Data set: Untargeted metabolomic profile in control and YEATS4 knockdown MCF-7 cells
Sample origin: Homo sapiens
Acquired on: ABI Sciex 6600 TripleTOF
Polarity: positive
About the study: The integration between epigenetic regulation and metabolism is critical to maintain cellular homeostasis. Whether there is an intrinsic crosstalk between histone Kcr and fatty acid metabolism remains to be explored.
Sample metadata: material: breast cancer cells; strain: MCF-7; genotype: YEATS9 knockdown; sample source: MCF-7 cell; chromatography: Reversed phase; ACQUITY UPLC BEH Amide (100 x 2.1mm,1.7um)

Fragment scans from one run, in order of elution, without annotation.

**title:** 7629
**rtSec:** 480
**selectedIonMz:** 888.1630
mass/charge	RelativeIntensity
86.1017	27
231.0490	13
308.1041	67
313.3584	13
336.1176	13
361.3155	13
578.1497	27
712.1054	100
757.2551	27
775.0633	40
775.2238	40
775.3998	27
871.3359	27
888.1720	40

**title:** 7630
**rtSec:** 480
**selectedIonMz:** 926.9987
mass/charge	RelativeIntensity
136.0821	67
184.0722	67
652.3594	67
676.0424	67
676.3713	67
708.7341	100
709.0746	67
709.3815	67
712.1204	67
755.4193	100
755.7631	100
756.0915	67
785.1197	100
785.4623	67

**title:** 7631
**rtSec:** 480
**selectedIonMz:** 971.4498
mass/charge	RelativeIntensity
675.7062	40
676.0460	41
708.7416	79
709.0709	70
709.4003	43
755.4231	81
755.7553	78
756.0876	47
785.1118	100
785.4387	99
785.7656	70
786.1045	31
804.4461	32
967.2542	43

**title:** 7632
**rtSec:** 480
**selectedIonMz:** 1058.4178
mass/charge	RelativeIntensity
459.2377	16
652.3666	16
709.0821	24
737.7479	24
785.1158	32
785.4387	32
785.7853	24
971.4285	40
971.5380	74
971.6782	40
971.7964	40
971.9147	32
972.0330	24
1058.4235	100

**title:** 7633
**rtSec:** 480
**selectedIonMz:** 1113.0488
mass/charge	RelativeIntensity
83.9042	5
108.9600	5
204.0986	5
353.2454	5
805.4589	5
866.6586	5
915.8514	5
971.5336	7
971.7964	5
972.0593	5
973.0674	5
1058.4189	11
1058.6383	7
1113.0391	100

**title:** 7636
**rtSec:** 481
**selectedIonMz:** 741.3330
mass/charge	RelativeIntensity
70.0656	11
72.0857	11
84.0471	11
136.0739	16
172.0105	5
180.0935	5
338.1973	11
410.0374	11
428.0515	11
489.2356	11
602.7803	11
626.3343	11
733.3109	11
741.3285	100

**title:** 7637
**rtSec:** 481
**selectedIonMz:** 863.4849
mass/charge	RelativeIntensity
72.0845	28
652.0289	49
652.3626	84
675.7059	77
676.0420	100
708.7338	84
709.0630	40
709.4073	26
732.0860	26
755.4343	37
755.7626	82
756.0872	26
785.1114	50
785.4462	26

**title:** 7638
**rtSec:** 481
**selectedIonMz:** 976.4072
mass/charge	RelativeIntensity
159.9414	22
613.1795	22
633.6502	22
652.0217	22
675.7241	22
676.0566	34
902.8574	34
914.6774	34
914.8432	34
915.0217	45
940.8530	34
941.0255	34
941.2065	34
976.4146	100

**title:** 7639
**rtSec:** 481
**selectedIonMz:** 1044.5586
mass/charge	RelativeIntensity
186.0815	5
305.2441	5
306.3771	5
414.2171	5
783.8715	5
903.9767	5
974.1675	8
976.1644	8
976.3005	8
976.4103	18
976.6606	11
976.8011	8
976.9153	8
1044.5646	100

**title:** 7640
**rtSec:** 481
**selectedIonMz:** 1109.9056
mass/charge	RelativeIntensity
184.0835	4
451.4255	4
672.7537	4
953.7386	4
975.9755	4
976.1644	4
976.4278	8
977.0339	4
1012.0546	4
1044.2058	4
1044.5509	10
1044.6827	4
1044.9143	4
1109.9181	100

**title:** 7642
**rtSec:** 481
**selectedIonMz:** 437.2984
mass/charge	RelativeIntensity
72.0857	12
74.0619	12
84.0832	90
86.1029	26
101.0748	24
102.0620	12
129.1095	100
130.0918	52
147.1191	61
225.1336	15
240.1451	15
253.1775	24
258.1570	47
399.2582	40

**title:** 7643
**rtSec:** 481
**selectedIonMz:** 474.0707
mass/charge	RelativeIntensity
84.0844	30
86.1029	10
129.1062	41
130.0886	20
182.0849	100
240.1472	20
258.1638	20
376.1000	30
376.2417	20
394.1135	30
399.2694	30
428.7641	20
437.2859	20
470.3294	20

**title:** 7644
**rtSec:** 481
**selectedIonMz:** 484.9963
mass/charge	RelativeIntensity
58.0684	33
69.0296	33
84.0832	100
85.0874	67
97.0355	100
104.1139	33
177.0362	33
182.0868	33
184.0873	33
189.0126	33
209.0675	33
212.0244	33
352.2659	100
394.1079	67

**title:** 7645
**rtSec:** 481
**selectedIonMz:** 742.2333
mass/charge	RelativeIntensity
55.0542	14
70.0703	14
74.0607	14
84.0290	14
141.1049	14
197.1318	14
226.1236	14
227.1095	14
484.1478	29
485.2926	100
545.9672	29
613.1865	43
667.1954	29
742.2395	57

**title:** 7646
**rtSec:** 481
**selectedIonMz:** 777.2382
mass/charge	RelativeIntensity
72.0833	100
84.0458	31
101.0734	42
131.0811	21
166.0994	21
184.0740	31
200.1107	21
227.0650	42
316.1233	31
387.1666	31
652.0253	31
652.3662	31
675.7095	31
732.0707	31

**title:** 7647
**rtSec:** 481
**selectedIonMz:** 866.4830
mass/charge	RelativeIntensity
43.9769	50
70.0656	100
72.0821	75
300.1802	50
527.2745	50
620.3694	50
652.0360	50
675.7022	50
676.3892	50
676.7109	50
755.7626	75
756.7559	50
777.2398	50
777.4240	50

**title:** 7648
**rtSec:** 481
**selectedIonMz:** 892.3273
mass/charge	RelativeIntensity
161.9257	6
180.1406	6
184.0816	11
186.0853	6
198.1533	6
241.8402	6
244.8173	6
268.9228	6
314.1648	6
331.1707	6
539.3965	11
792.4410	11
866.4802	11
892.3228	100

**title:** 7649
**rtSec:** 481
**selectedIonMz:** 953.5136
mass/charge	RelativeIntensity
101.0720	67
184.0797	67
316.1183	67
486.2498	67
856.1935	67
866.5795	67
892.3480	100
892.5033	67
921.1451	67
949.0180	67

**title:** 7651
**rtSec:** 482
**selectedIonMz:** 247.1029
mass/charge	RelativeIntensity
84.0483	5
119.0395	4
136.0672	100
148.0700	8
174.0865	3
176.0613	3
190.0767	3

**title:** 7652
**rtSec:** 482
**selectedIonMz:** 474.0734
mass/charge	RelativeIntensity
55.0000	13
97.0521	25
112.0490	13
136.0656	73
140.0700	13
148.0632	13
177.1015	13
182.0829	64
184.0796	13
206.0607	25
255.1849	25
376.0970	38
394.0994	100
474.0671	25

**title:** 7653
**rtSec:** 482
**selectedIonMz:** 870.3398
mass/charge	RelativeIntensity
86.1003	40
138.0597	40
168.0631	40
204.0964	100
222.1093	60
325.1319	40
366.1611	60
384.1609	60
528.2137	40
546.2427	60
599.3104	40
690.2902	40
708.2957	40
852.3443	60

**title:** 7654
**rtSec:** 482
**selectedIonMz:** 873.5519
mass/charge	RelativeIntensity
50.0175	5
70.0667	5
136.0771	5
199.0246	2
204.1024	2
222.1072	2
243.9208	2
588.6617	5
832.4393	5
855.1982	5
859.4490	5
869.6142	5
870.4764	5
873.5516	100

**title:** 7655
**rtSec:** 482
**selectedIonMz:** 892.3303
mass/charge	RelativeIntensity
70.0715	5
204.0944	5
207.2021	2
210.0317	2
213.1328	5
214.8741	2
231.7542	2
243.2518	7
428.0541	5
871.5548	5
873.5308	7
873.7053	5
886.1283	5
892.3265	100

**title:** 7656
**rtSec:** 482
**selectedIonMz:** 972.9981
mass/charge	RelativeIntensity
103.0811	9
184.0758	14
301.1621	9
630.1171	9
652.3515	9
676.0490	9
708.7184	9
856.5098	9
892.3223	18
948.2557	78
948.5024	100
948.7578	89
949.0175	14
972.9962	23

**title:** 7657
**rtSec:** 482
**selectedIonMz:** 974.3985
mass/charge	RelativeIntensity
86.1042	3
135.0985	3
180.0915	78
184.0739	3
734.4222	3
900.4557	3
948.5067	4
948.7534	3
949.0175	3
950.2344	3
950.5031	3
971.2785	4
972.1722	4
974.4127	100

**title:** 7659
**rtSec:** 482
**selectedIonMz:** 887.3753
mass/charge	RelativeIntensity
70.0679	18
204.0924	36
222.1051	100
297.7646	18
325.1243	27
366.1530	27
384.1719	45
528.2169	27
546.2198	45
690.2791	36
708.3069	36
742.0056	18
852.3443	45
870.3313	52

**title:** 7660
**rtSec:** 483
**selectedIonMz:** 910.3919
mass/charge	RelativeIntensity
70.0667	53
86.0990	35
133.0692	35
136.0787	35
184.0815	35
185.9319	35
325.1800	35
384.1692	35
546.2230	35
605.8306	35
690.2791	53
708.2845	100
773.3615	35
845.2405	35

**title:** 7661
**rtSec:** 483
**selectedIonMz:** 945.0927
mass/charge	RelativeIntensity
70.0656	100
118.0342	100
154.0078	50
159.0947	50
180.0896	50
184.0815	100
257.2387	50
289.0768	50
306.9971	50
439.3276	50
778.2819	100
910.4527	100
910.8514	100
927.1943	100

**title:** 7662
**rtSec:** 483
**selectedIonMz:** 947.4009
mass/charge	RelativeIntensity
86.1016	22
119.0364	22
175.0688	22
184.0853	22
204.0964	33
301.1548	100
313.7911	22
316.1206	33
387.1554	33
647.6935	22
914.9872	44
915.2466	33
943.7473	55
945.0775	64

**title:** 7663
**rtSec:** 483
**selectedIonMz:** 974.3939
mass/charge	RelativeIntensity
180.0915	74
184.0796	6
667.0752	4
709.0552	4
785.7687	4
792.4247	4
855.4654	4
873.9587	4
908.8209	4
915.1828	4
943.7559	4
947.5374	4
948.0004	100
948.2470	9

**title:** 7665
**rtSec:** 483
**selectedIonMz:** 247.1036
mass/charge	RelativeIntensity
56.0514	3
83.0374	3
84.0483	4
112.0445	4
119.0395	4
136.0673	100
148.0683	7
174.0810	3
176.0651	4
202.0856	3

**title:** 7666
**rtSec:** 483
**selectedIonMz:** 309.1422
mass/charge	RelativeIntensity
58.9930	16
59.9968	16
76.0255	100
84.0458	97
97.0299	32
116.0213	24
117.0226	32
130.0517	41
136.0722	24
162.0294	32
163.0327	41
208.0688	32
225.1019	24
238.0783	24

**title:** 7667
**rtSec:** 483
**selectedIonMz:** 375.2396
mass/charge	RelativeIntensity
58.0662	12
60.0817	16
82.0644	12
84.0857	12
100.0769	100
102.0591	8
117.1062	88
127.0909	16
151.0882	8
169.1032	28
183.1180	12
187.1142	8
228.1781	38
246.1912	16

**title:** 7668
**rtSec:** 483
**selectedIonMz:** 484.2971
mass/charge	RelativeIntensity
84.0818	3
351.2563	4
369.2657	1
484.2961	100

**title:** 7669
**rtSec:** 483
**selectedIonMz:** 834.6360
mass/charge	RelativeIntensity
184.0834	3
281.0687	3
316.1331	3
351.2431	6
387.1637	3
484.2992	100
586.3251	3
716.0818	3
736.9534	3
834.6304	12

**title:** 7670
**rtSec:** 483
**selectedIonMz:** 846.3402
mass/charge	RelativeIntensity
163.0704	6
172.9221	6
184.0872	6
211.1452	3
241.9603	3
264.7377	3
325.1269	100
487.1890	16
620.6142	6
829.3242	6
834.4274	20
834.6345	15
834.8538	9
835.0406	9

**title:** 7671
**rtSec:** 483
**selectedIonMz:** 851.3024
mass/charge	RelativeIntensity
219.1472	4
226.1362	4
229.9435	4
240.1406	4
257.9470	4
260.2657	4
261.1280	4
272.3281	4
312.1105	4
320.7426	4
321.2537	4
325.1218	12
834.6223	12
851.2985	100

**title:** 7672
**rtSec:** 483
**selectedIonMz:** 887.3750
mass/charge	RelativeIntensity
70.0691	12
84.0522	12
204.0984	29
222.1030	100
325.1269	18
366.1557	18
384.1637	49
528.2234	24
546.2231	55
585.3488	12
690.2792	35
708.2883	84
852.3444	52
870.3438	65

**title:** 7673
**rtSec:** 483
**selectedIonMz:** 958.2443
mass/charge	RelativeIntensity
184.0777	75
201.1358	25
204.0924	25
220.9881	25
222.1051	100
234.0190	25
237.1706	25
690.2828	50
711.5010	50
719.0106	50
870.3646	50
887.2542	50
910.8727	50
946.6033	50

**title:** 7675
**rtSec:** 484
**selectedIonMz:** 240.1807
mass/charge	RelativeIntensity
40.0100	86
56.0419	100
58.0726	100
73.0278	100
98.9819	100
118.8969	100
147.1378	86
150.9760	86
154.0880	86
156.0024	86
158.1566	86
228.0550	100
234.8539	100
240.1820	100

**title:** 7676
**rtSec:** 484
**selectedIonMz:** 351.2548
mass/charge	RelativeIntensity
48.8977	20
61.8882	20
80.0665	20
110.0629	20
126.0632	20
130.0549	20
144.0161	20
148.0837	20
196.2074	20
230.7605	20
240.1689	20
268.9849	20
306.1876	40
351.2563	100

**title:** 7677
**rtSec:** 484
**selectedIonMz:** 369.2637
mass/charge	RelativeIntensity
42.0415	16
58.0694	16
60.0392	16
84.0857	16
86.0964	32
104.1067	16
106.1195	16
116.1107	16
170.0035	16
176.1285	16
184.0815	79
185.0782	79
186.0852	48
369.2657	100

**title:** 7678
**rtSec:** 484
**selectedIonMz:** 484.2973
mass/charge	RelativeIntensity
58.0673	1
84.0831	3
351.2536	4
369.2657	1
484.2992	100

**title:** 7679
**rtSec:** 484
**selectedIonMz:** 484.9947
mass/charge	RelativeIntensity
58.0662	18
84.0844	43
85.0848	12
97.0313	30
351.2484	72
352.2552	100
369.2684	18
370.2764	12

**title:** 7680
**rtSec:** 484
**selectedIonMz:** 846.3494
mass/charge	RelativeIntensity
70.0715	3
85.0887	3
86.0885	3
132.8877	3
145.0518	8
163.0668	5
261.1621	5
289.0983	5
325.1243	90
343.1359	5
484.3115	5
485.2924	100
487.1735	18
649.2396	8

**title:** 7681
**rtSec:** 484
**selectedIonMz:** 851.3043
mass/charge	RelativeIntensity
70.0679	4
96.0124	4
102.9342	4
231.0594	4
252.2100	4
285.1667	4
310.1621	4
316.1182	4
325.1319	8
660.1532	8
720.1077	8
846.1356	12
846.4504	8
851.3107	100

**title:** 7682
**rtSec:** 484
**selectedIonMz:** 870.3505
mass/charge	RelativeIntensity
163.0686	23
168.0686	23
184.0739	23
186.0852	23
204.0964	45
222.1030	100
325.1269	23
366.1477	34
384.1554	34
528.2267	23
690.2607	45
851.2739	34
852.3403	34
870.3438	57

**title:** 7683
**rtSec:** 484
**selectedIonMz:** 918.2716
mass/charge	RelativeIntensity
204.0904	8
222.1072	8
231.0488	8
238.0826	8
282.0591	8
283.1482	8
298.0533	8
354.0115	17
384.1637	17
417.1223	17
613.1723	17
789.2315	33
870.2029	17
918.2636	100

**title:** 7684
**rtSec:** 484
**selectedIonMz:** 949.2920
mass/charge	RelativeIntensity
70.0668	100
215.0204	50
222.0863	50
223.0780	50
236.1091	50
302.1605	100
316.1331	100
387.1637	100
900.2534	100
915.3572	100
918.2679	100
918.4723	100
944.4815	100
944.7536	100

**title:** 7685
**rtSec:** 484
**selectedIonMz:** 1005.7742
mass/charge	RelativeIntensity
204.0904	8
274.0982	16
546.7784	16
900.9493	16
944.7709	16
948.7579	24
949.0176	62
949.2557	100
949.4982	91
949.7667	16
958.9796	16
980.3221	16
1002.3756	16
1002.5580	16

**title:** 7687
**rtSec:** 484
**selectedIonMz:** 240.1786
mass/charge	RelativeIntensity
45.0344	43
58.0683	50
73.0313	100
99.1273	43
128.1179	50
143.9974	43
145.8517	43
149.8193	43
152.0414	43
152.8100	43
154.1611	43
158.8110	43
180.9335	50
214.2296	50

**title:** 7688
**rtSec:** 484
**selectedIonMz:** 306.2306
mass/charge	RelativeIntensity
56.0524	11
58.0672	23
76.0475	23
84.0457	23
86.0989	34
113.0343	23
125.0033	34
128.0352	23
177.0378	23
184.0775	100
185.0856	23
186.0352	23
243.0522	23
306.2339	34

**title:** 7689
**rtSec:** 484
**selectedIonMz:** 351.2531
mass/charge	RelativeIntensity
58.0640	10
70.0667	20
84.0444	10
123.0594	20
130.0547	10
143.0579	10
147.0524	10
153.0464	10
178.0640	10
202.9834	10
227.0647	10
240.1752	10
246.1182	10
351.2506	100

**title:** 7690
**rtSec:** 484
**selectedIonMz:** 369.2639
mass/charge	RelativeIntensity
72.0713	20
84.0792	20
86.0976	20
98.9790	20
104.1109	20
114.0677	20
119.9765	20
183.8678	20
184.0832	100
185.0837	40
186.0869	100
192.9706	20
200.9881	20
351.2585	40

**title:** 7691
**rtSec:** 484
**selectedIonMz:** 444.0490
mass/charge	RelativeIntensity
97.0326	7
152.0605	100
171.0366	3
184.0813	10
186.0793	3
224.0570	3
231.0186	3
246.1050	3
248.0866	3
264.1158	3
346.0470	3
366.9276	3
369.2518	3
387.6695	3

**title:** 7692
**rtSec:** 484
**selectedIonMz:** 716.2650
mass/charge	RelativeIntensity
70.0679	100
86.0976	100
120.0874	50
129.0997	50
130.0531	50
136.0622	50
152.0760	50
184.0775	50
226.0789	50
267.1117	50
276.9065	50
318.1626	50
346.1359	100
545.7595	100

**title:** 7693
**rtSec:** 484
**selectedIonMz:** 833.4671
mass/charge	RelativeIntensity
187.0794	6
204.0802	6
226.0240	6
227.1113	6
253.8685	6
281.0613	6
329.1988	6
334.2104	6
336.0061	6
426.2094	12
738.4260	12
738.9225	18
783.1347	12
833.4607	100

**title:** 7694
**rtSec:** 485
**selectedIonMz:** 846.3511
mass/charge	RelativeIntensity
86.1002	7
124.9279	4
145.0584	4
156.1638	4
159.0857	4
163.0649	23
325.1215	100
487.1823	23
587.3356	7
649.2676	7
783.4100	7
833.1361	7
833.4607	18
833.8015	11

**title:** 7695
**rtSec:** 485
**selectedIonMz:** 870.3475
mass/charge	RelativeIntensity
61.9146	11
86.1015	11
163.0649	21
204.0922	100
222.1049	75
325.1265	21
366.1473	21
384.1660	42
528.2003	21
546.2258	42
690.2599	32
708.2913	42
852.3353	32
870.3470	53

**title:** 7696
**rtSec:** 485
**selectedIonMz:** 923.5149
mass/charge	RelativeIntensity
120.0843	100
184.0718	100
186.1138	100
195.1005	100
197.1375	100
222.1049	100
269.1852	100
280.9364	100
366.1419	100
377.1795	100
386.8758	100
401.2426	100
447.9172	100
460.8555	100

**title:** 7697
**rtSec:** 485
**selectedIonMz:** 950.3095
mass/charge	RelativeIntensity
42.9954	33
125.8675	67
138.0513	33
189.2269	67
204.0942	33
384.1550	67
405.0916	67
567.1547	67
770.2607	67
788.2755	67
923.5168	67
923.8243	100
923.9824	67
932.3186	67

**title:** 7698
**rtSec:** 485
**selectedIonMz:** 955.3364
mass/charge	RelativeIntensity
204.0882	17
262.8588	17
325.1316	17
383.9567	17
389.3371	17
397.7314	17
410.0340	17
415.7912	17
462.2020	17
487.1792	35
613.1855	35
950.4805	35
950.8055	35
955.3264	100

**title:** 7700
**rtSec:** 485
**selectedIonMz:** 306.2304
mass/charge	RelativeIntensity
58.0683	16
60.0817	24
74.0049	16
84.0482	24
86.1015	31
125.0033	24
128.1115	16
130.0547	24
131.0439	16
140.0200	16
177.0453	24
184.0794	100
186.0889	31
243.0544	31

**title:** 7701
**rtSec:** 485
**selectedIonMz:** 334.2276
mass/charge	RelativeIntensity
42.0415	5
70.0655	11
84.0805	11
119.0869	16
128.1084	11
147.0865	49
173.2252	11
184.0775	16
234.9054	11
256.9861	16
261.1709	11
280.8940	11
297.9171	11
306.2290	100

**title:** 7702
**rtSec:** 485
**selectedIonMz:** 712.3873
mass/charge	RelativeIntensity
70.0643	7
114.0572	7
129.1077	10
159.0981	3
160.9184	3
169.1414	3
170.0657	3
179.0518	3
184.0832	10
209.0814	3
546.9816	7
576.5817	7
614.1848	7
712.3928	100

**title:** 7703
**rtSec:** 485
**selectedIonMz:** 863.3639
mass/charge	RelativeIntensity
70.0667	33
72.0808	65
86.1054	33
120.0843	33
204.1022	33
300.1286	65
366.1553	49
528.2229	100
613.1855	65
701.3106	49
712.7266	65
756.0822	49
785.4450	49
863.3584	81

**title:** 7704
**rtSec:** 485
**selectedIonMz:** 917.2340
mass/charge	RelativeIntensity
204.0882	67
260.7169	33
524.2414	67
674.7809	67
850.7482	67
855.2180	100
863.4617	67
885.1237	67
892.9723	67
902.7167	67
906.2163	67
912.7135	100
912.9767	100
913.2230	67

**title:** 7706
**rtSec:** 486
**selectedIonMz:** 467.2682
mass/charge	RelativeIntensity
104.1166	31
146.9588	16
152.0605	31
154.8844	16
160.1279	16
170.0694	31
171.0752	16
175.1208	31
184.0852	100
206.0646	31
219.8404	31
352.2286	31
443.7630	31
445.2356	31

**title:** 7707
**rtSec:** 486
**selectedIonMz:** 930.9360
mass/charge	RelativeIntensity
70.0655	79
86.1002	62
102.0591	21
114.0602	21
148.0648	27
187.0795	100
215.1419	39
300.1312	38
413.2191	45
722.3907	27
722.8818	34
733.3635	27
802.7318	27
930.9249	27

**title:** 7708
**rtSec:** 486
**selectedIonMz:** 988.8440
mass/charge	RelativeIntensity
70.0667	29
86.0611	47
114.0587	70
148.0665	38
187.0795	54
300.1312	100
401.2259	29
413.2162	100
514.2820	38
896.9963	29
943.5008	38
956.5261	38
986.1782	29
988.8501	38

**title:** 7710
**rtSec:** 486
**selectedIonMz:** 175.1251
mass/charge	RelativeIntensity
60.0577	10
70.0679	100
71.0524	2
72.0832	2
116.0727	3
130.1013	3

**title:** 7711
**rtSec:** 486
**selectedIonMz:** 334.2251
mass/charge	RelativeIntensity
60.0577	15
70.0667	100
71.0477	3
72.0820	4
98.0612	3
116.0743	4
130.1013	6
306.2218	12

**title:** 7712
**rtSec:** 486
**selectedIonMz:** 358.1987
mass/charge	RelativeIntensity
86.0976	4
109.0288	4
125.0065	3
127.0401	4
175.1264	7
184.0795	100
341.1056	2

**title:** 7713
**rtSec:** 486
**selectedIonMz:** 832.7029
mass/charge	RelativeIntensity
70.0679	52
84.0509	39
86.0963	100
89.0713	26
102.0577	26
109.0303	26
114.0587	39
120.0859	26
148.0648	39
171.0789	26
184.0795	94
187.0737	52
300.1361	52
514.2598	39

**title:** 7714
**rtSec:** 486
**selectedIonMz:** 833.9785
mass/charge	RelativeIntensity
70.0667	40
84.0509	60
86.0989	100
101.0775	40
102.0605	80
114.0617	40
120.0798	40
148.0597	60
184.0776	40
187.0776	80
276.1261	60
300.1288	60
374.1860	60
411.1932	80

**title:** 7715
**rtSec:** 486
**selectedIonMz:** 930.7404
mass/charge	RelativeIntensity
44.0533	33
70.0667	49
84.0444	49
86.1028	49
101.0775	33
102.0577	49
114.0542	33
115.0891	33
187.0814	49
300.1312	100
347.1696	49
413.2220	65
414.2196	49
514.2661	49

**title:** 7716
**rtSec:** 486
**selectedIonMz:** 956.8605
mass/charge	RelativeIntensity
129.1045	2
184.0871	1
204.0943	1
244.0941	1
311.1725	1
347.1749	1
426.6884	1
450.0257	1
453.9547	1
484.2649	1
939.4947	2
953.9199	2
954.2455	2
956.8651	100

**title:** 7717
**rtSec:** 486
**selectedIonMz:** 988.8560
mass/charge	RelativeIntensity
44.0505	15
86.0598	10
102.0591	10
114.0572	20
148.0631	10
187.0814	20
300.1263	37
347.1696	10
413.2077	25
514.2725	10
785.3312	10
956.5261	45
956.8477	100
957.1825	53

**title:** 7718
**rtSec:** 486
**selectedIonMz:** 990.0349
mass/charge	RelativeIntensity
44.0496	20
102.0577	20
114.0572	50
148.0648	20
184.0814	20
187.0833	20
188.0862	20
276.1307	20
300.1263	100
301.1327	20
413.2162	40
514.2725	30
957.1912	50
957.5347	30

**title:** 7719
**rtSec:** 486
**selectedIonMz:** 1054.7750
mass/charge	RelativeIntensity
148.0648	67
300.1288	100
413.2248	100
515.3088	67
957.1956	100
987.8428	67
988.8015	67
989.0800	67
990.0393	67
990.1675	67
990.4638	67
1034.6038	67
1036.1549	67
1048.0775	67

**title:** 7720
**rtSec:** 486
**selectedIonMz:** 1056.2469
mass/charge	RelativeIntensity
114.0617	67
171.0826	67
215.9693	33
242.1329	33
300.1337	100
413.2191	100
873.4806	67
1019.8434	67
1053.3346	67
1053.5079	67
1053.6995	67
1053.9778	67
1054.4843	67
1054.6395	100

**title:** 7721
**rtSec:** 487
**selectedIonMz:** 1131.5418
mass/charge	RelativeIntensity
86.1002	12
274.1539	12
279.2643	12
413.2105	6
549.5189	6
603.0282	6
1054.8494	12
1054.9727	12
1056.0365	100
1056.1644	30
1056.4385	12
1094.8733	12
1095.3569	12
1102.0323	12

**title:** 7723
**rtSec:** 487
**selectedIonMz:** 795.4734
mass/charge	RelativeIntensity
70.0680	40
77.0941	20
84.0484	60
86.0964	40
92.8699	20
120.0860	20
169.1051	20
184.0739	20
288.0981	20
300.1120	20
385.2140	20
407.2703	20
601.3630	100
790.2310	40

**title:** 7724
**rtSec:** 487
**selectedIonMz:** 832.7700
mass/charge	RelativeIntensity
70.0680	100
84.0484	60
86.1003	80
102.0592	40
114.0558	40
130.0517	40
148.0632	80
187.0797	40
215.1524	40
226.1257	40
258.1232	40
300.1266	60
449.2274	40
735.7065	40

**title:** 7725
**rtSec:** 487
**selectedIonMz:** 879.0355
mass/charge	RelativeIntensity
70.0644	42
84.0458	32
86.1003	100
101.0706	21
102.0535	21
110.9405	21
120.0829	21
131.0827	21
187.0739	42
215.1503	42
259.1086	32
300.1290	42
330.1433	32
413.2166	32

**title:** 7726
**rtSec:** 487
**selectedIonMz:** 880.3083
mass/charge	RelativeIntensity
69.0704	24
70.0680	48
86.1003	100
101.0748	24
102.0620	24
114.0558	36
120.0845	24
148.0667	48
159.0876	24
170.0457	24
187.0797	82
300.1339	60
413.2166	36
514.2793	48

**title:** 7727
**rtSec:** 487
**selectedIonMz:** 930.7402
mass/charge	RelativeIntensity
70.0680	29
86.0977	100
102.0620	58
114.0558	29
120.0876	29
148.0667	43
169.1361	29
187.0758	58
200.1067	43
215.1503	29
276.1450	29
300.1290	58
330.1561	43
413.2195	43

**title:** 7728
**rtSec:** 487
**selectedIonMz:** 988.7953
mass/charge	RelativeIntensity
70.0668	19
84.0496	19
86.0964	29
102.0592	19
104.0637	29
120.0845	29
136.0820	19
148.0632	19
171.0883	19
187.0797	48
188.0748	19
300.1266	48
413.2223	39
956.5312	100

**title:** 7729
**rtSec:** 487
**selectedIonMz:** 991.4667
mass/charge	RelativeIntensity
70.0668	50
86.1029	50
104.0565	50
148.0667	50
300.1266	100
357.1572	50
413.2223	50
414.2171	50
470.2471	50
514.2570	75
560.2685	50
709.3773	50
958.5012	50
991.4778	75

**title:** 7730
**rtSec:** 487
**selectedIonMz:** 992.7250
mass/charge	RelativeIntensity
102.0577	100
184.0797	100
217.1131	50
253.8958	50
272.1311	50
307.0342	50
319.2117	50
321.1480	50
709.3885	100
824.6888	100
983.2684	100
989.2222	100
990.1507	100
990.3320	100

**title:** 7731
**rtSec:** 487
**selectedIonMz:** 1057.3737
mass/charge	RelativeIntensity
204.0945	50
300.1315	50
301.1427	50
991.4866	50
991.8672	50
992.5889	50
992.6995	50
1024.6747	50
1036.0653	50
1043.7334	50
1049.6852	50
1050.5004	50
1051.1746	50
1057.3760	100
